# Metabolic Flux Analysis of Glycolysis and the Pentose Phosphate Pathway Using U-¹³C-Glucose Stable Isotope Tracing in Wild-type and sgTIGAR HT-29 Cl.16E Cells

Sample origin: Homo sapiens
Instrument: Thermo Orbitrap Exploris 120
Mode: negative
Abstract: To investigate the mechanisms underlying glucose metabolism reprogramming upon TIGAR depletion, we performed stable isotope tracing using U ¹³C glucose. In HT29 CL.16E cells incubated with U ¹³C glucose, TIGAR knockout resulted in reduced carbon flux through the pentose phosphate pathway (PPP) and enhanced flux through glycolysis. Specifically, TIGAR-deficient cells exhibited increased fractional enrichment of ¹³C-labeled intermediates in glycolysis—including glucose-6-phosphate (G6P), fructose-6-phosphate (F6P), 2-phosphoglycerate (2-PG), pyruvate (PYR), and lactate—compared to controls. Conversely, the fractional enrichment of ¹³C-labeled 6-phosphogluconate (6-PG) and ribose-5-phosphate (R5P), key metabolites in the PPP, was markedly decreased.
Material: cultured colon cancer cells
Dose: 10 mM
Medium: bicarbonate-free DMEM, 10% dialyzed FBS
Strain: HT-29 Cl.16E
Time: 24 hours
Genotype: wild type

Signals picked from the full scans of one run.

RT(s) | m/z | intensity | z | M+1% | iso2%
267 | 390.0006 | 6.6e5 | - | - | -
267 | 844.9638 | 5.0e5 | - | - | -
267 | 1032.9307 | 2.3e5 | - | - | -
267 | 203.0285 | 1.0e6 | - | - | -
267 | 636.0099 | 4.7e5 | - | - | -
267 | 840.9702 | 2.1e5 | - | - | -
267 | 249.0163 | 3.3e5 | - | - | -
267 | 696.9893 | 2.7e5 | 1 | 35 | -
268 | 141.0207 | 6.5e5 | - | - | -
268 | 143.9914 | 1.6e6 | - | - | -
268 | 217.0030 | 6.6e5 | - | - | -
268 | 225.9945 | 5.8e5 | - | - | -
268 | 141.0133 | 4.5e5 | - | - | -
268 | 934.9533 | 2.1e5 | - | - | -
268 | 119.0170 | 7.1e5 | - | - | -
268 | 672.9705 | 3.8e5 | - | - | -
268 | 938.9476 | 2.2e5 | - | - | -
269 | 92.0345 | 5.3e5 | - | - | -
269 | 143.9915 | 1.3e6 | - | - | -
269 | 459.1943 | 4.5e5 | - | - | -
269 | 167.0657 | 4.0e5 | - | - | -
269 | 187.0976 | 3.9e5 | - | - | -
270 | 195.0510 | 8.7e5 | - | - | -
270 | 76.0314 | 5.3e5 | - | - | -
270 | 158.0342 | 2.5e5 | - | - | -
270 | 168.9893 | 6.7e5 | - | - | -
270 | 112.0517 | 5.7e5 | - | - | -
270 | 183.0605 | 2.8e5 | - | - | -
270 | 119.0170 | 1.1e6 | - | - | -
270 | 648.0464 | 4.4e5 | 1 | 17 | 46
270 | 672.0075 | 3.2e5 | - | - | -
270 | 730.0494 | 3.1e5 | - | - | -
270 | 754.0107 | 2.7e5 | - | - | -
270 | 836.0135 | 2.5e5 | - | - | -
270 | 568.0499 | 2.0e5 | - | - | -
271 | 91.0505 | 1.2e6 | - | - | -
271 | 320.0340 | 1.0e6 | 1 | 11 | -
271 | 402.0370 | 9.6e5 | 1 | 12 | -
271 | 173.0454 | 9.6e5 | - | - | -
271 | 484.0401 | 7.4e5 | 1 | 13 | -
271 | 566.0433 | 5.8e5 | 1 | 16 | -
271 | 139.0434 | 4.5e5 | - | - | -
271 | 404.0438 | 3.7e5 | - | - | -
271 | 161.0090 | 3.3e5 | - | - | -
271 | 486.0469 | 3.0e5 | - | - | -
271 | 590.0047 | 2.1e5 | - | - | -
271 | 221.0307 | 1.6e6 | 1 | 6 | -
271 | 238.0309 | 5.7e5 | - | - | -
271 | 322.0408 | 4.1e5 | - | - | -
271 | 663.0573 | 3.1e5 | 1 | 27 | 80
271 | 240.0376 | 2.2e5 | - | - | -
271 | 259.0911 | 1.1e6 | - | - | -
271 | 92.0345 | 7.4e5 | - | - | -
271 | 175.0520 | 7.3e5 | - | - | -
271 | 581.0541 | 3.6e5 | - | - | -
271 | 261.0526 | 2.5e5 | - | - | -
271 | 290.0882 | 2.1e5 | 1 | 28 | -
271 | 217.0716 | 1.4e6 | 1 | 6 | -
271 | 286.0488 | 9.5e5 | - | - | -
271 | 295.1024 | 7.0e5 | - | - | -
271 | 499.0510 | 5.2e5 | 1 | 19 | -
271 | 298.0851 | 4.7e5 | - | - | -
271 | 501.0578 | 3.8e5 | 1 | 16 | 22
271 | 296.1085 | 3.7e5 | - | - | -
271 | 583.0608 | 2.8e5 | - | - | -
271 | 678.0679 | 2.2e5 | - | - | -
271 | 300.0919 | 2.1e5 | - | - | -
271 | 75.0088 | 2.1e5 | - | - | -
271 | 342.1114 | 2.1e5 | - | - | -
272 | 161.0090 | 9.1e5 | - | - | -
272 | 253.0829 | 5.3e5 | - | - | -
272 | 134.0472 | 3.5e5 | 1 | 13 | -
272 | 72.0091 | 3.2e5 | - | - | -
272 | 434.0654 | 3.2e5 | - | - | -
272 | 516.0685 | 2.8e5 | - | - | -
272 | 514.0619 | 2.8e5 | - | - | -
272 | 596.0651 | 2.7e5 | - | - | -
272 | 353.1492 | 2.5e5 | - | - | -
272 | 253.0418 | 2.5e5 | - | - | -
272 | 197.9939 | 2.1e5 | - | - | -
272 | 196.9943 | 1.9e6 | 1 | 5 | 8
272 | 158.0345 | 1.7e6 | - | - | -
272 | 172.9579 | 1.6e6 | - | - | -
272 | 200.0678 | 1.4e6 | - | - | -
272 | 139.0433 | 9.2e5 | - | - | -
272 | 178.9837 | 8.4e5 | - | - | -
272 | 168.9894 | 6.2e5 | - | - | -
272 | 417.0479 | 5.7e5 | - | - | -
272 | 337.0517 | 4.4e5 | - | - | -
272 | 419.0547 | 4.1e5 | - | - | -
272 | 598.0717 | 3.3e5 | - | - | -
272 | 256.9611 | 2.6e5 | - | - | -
272 | 298.1296 | 2.4e5 | 1 | 23 | -
272 | 680.0747 | 2.3e5 | - | - | -
272 | 695.0854 | 2.1e5 | - | - | -
272 | 183.0606 | 1.0e6 | - | - | -
272 | 145.0618 | 7.6e5 | - | - | -
272 | 93.0458 | 6.8e5 | - | - | -
272 | 335.0449 | 5.3e5 | 1 | 14 | -
272 | 77.0154 | 4.2e5 | - | - | -
272 | 134.0361 | 3.5e5 | - | - | -
272 | 432.0587 | 2.5e5 | - | - | -
272 | 124.0074 | 2.3e5 | - | - | -
272 | 352.0625 | 2.2e5 | - | - | -
273 | 248.0532 | 1.2e6 | 1 | 10 | -
273 | 92.0345 | 8.6e5 | - | - | -
273 | 250.0600 | 7.2e5 | - | - | -
273 | 185.0762 | 5.1e5 | - | - | -
273 | 155.0593 | 3.6e5 | - | - | -
273 | 232.9247 | 3.3e5 | - | - | -
273 | 253.0676 | 3.3e5 | - | - | -
273 | 155.0462 | 3.3e5 | - | - | -
273 | 110.0724 | 3.2e5 | - | - | -
273 | 157.0312 | 2.3e5 | - | - | -
273 | 135.0299 | 2.1e5 | - | - | -
273 | 348.0772 | 2.1e5 | - | - | -
273 | 137.0357 | 8.7e5 | 1 | 9 | -
273 | 89.0244 | 6.4e5 | - | - | -
273 | 170.0435 | 6.0e5 | 1 | 8 | -
273 | 136.0517 | 5.0e5 | - | - | -
273 | 83.0251 | 3.9e5 | - | - | -
273 | 105.0378 | 2.8e5 | - | - | -
273 | 240.0431 | 2.4e5 | - | - | -
273 | 216.0181 | 6.4e5 | - | - | -
273 | 416.1450 | 6.0e5 | - | - | -
273 | 112.0517 | 5.1e5 | - | - | -
273 | 185.0544 | 4.3e5 | - | - | -
273 | 278.1180 | 3.0e5 | - | - | -
273 | 187.0611 | 2.3e5 | - | - | -
273 | 116.0717 | 3.1e5 | - | - | -
273 | 341.1142 | 2.4e5 | - | - | -
273 | 244.0825 | 2.3e5 | - | - | -
274 | 170.0435 | 7.7e5 | 1 | 7 | -
274 | 242.0758 | 4.5e5 | - | - | -
274 | 109.0408 | 2.8e5 | - | - | -
274 | 173.0180 | 2.3e5 | - | - | -
274 | 91.0505 | 1.2e6 | - | - | -
274 | 286.1021 | 2.7e5 | - | - | -
274 | 223.0282 | 4.7e5 | - | - | -
274 | 85.0043 | 3.8e5 | - | - | -
274 | 648.0462 | 2.2e5 | - | - | -
274 | 149.0753 | 6.0e5 | - | - | -
274 | 235.0562 | 4.1e5 | - | - | -
274 | 148.0719 | 2.3e5 | - | - | -
275 | 223.0200 | 1.6e6 | - | - | -
275 | 127.0513 | 1.0e6 | 1 | 7 | -
275 | 150.0787 | 1.0e6 | - | - | -
275 | 128.0354 | 5.4e5 | - | - | -
275 | 116.9286 | 4.8e5 | - | - | -
275 | 234.0529 | 2.3e5 | - | - | -
275 | 227.0650 | 6.7e5 | 1 | 11 | 5
275 | 168.9893 | 6.1e5 | - | - | -
276 | 223.0200 | 1.8e6 | - | - | -
276 | 469.0292 | 9.6e5 | 1 | 16 | -
277 | 633.0354 | 5.4e5 | - | - | -
277 | 387.0261 | 1.8e6 | 1 | 15 | -
277 | 551.0324 | 7.9e5 | 1 | 18 | -
277 | 170.0575 | 6.2e5 | - | - | -
277 | 492.9905 | 3.1e5 | - | - | -
277 | 427.0186 | 2.3e5 | - | - | -
278 | 656.9967 | 5.4e5 | 1 | 20 | -
278 | 574.9936 | 5.0e5 | 1 | 17 | -
278 | 410.9873 | 4.3e5 | 1 | 10 | -
278 | 738.9998 | 4.3e5 | 1 | 21 | -
278 | 223.0283 | 4.0e5 | - | - | -
278 | 672.9706 | 2.4e5 | 1 | 18 | -
278 | 821.0028 | 2.3e5 | - | - | -
278 | 345.0155 | 3.0e5 | - | - | -
278 | 509.0217 | 2.8e5 | 1 | 19 | -
278 | 116.0717 | 2.6e5 | - | - | -
278 | 118.0510 | 1.5e6 | - | - | -
279 | 116.9286 | 8.3e5 | - | - | -
279 | 194.9059 | 2.8e5 | - | - | -
279 | 154.9474 | 5.9e5 | - | - | -
279 | 89.0244 | 4.4e5 | - | - | -
279 | 160.9355 | 2.6e5 | - | - | -
279 | 158.9391 | 2.2e5 | - | - | -
279 | 91.0504 | 1.0e6 | - | - | -
279 | 172.9579 | 4.2e5 | - | - | -
279 | 152.9959 | 2.3e5 | - | - | -
280 | 195.0510 | 1.7e6 | - | - | -
280 | 139.0434 | 6.1e5 | - | - | -
280 | 92.0345 | 5.7e5 | - | - | -
280 | 481.0081 | 4.2e5 | 1 | 14 | -
280 | 563.0113 | 3.4e5 | 1 | 19 | -
280 | 644.1289 | 2.3e5 | - | - | -
280 | 645.0142 | 2.2e5 | 1 | 23 | -
280 | 331.1137 | 8.4e5 | 1 | 13 | -
280 | 176.0441 | 7.8e5 | - | - | -
280 | 93.0458 | 7.2e5 | - | - | -
280 | 102.0560 | 6.9e5 | - | - | -
280 | 110.0724 | 3.7e5 | - | - | -
280 | 155.0593 | 3.1e5 | - | - | -
280 | 108.0567 | 2.2e5 | - | - | -
280 | 200.0678 | 7.3e5 | - | - | -
280 | 145.0619 | 6.8e5 | - | - | -
280 | 175.0724 | 3.0e5 | - | - | -
280 | 155.0462 | 2.7e5 | - | - | -
280 | 236.0653 | 2.4e5 | - | - | -
281 | 295.1024 | 9.2e5 | 1 | 13 | -
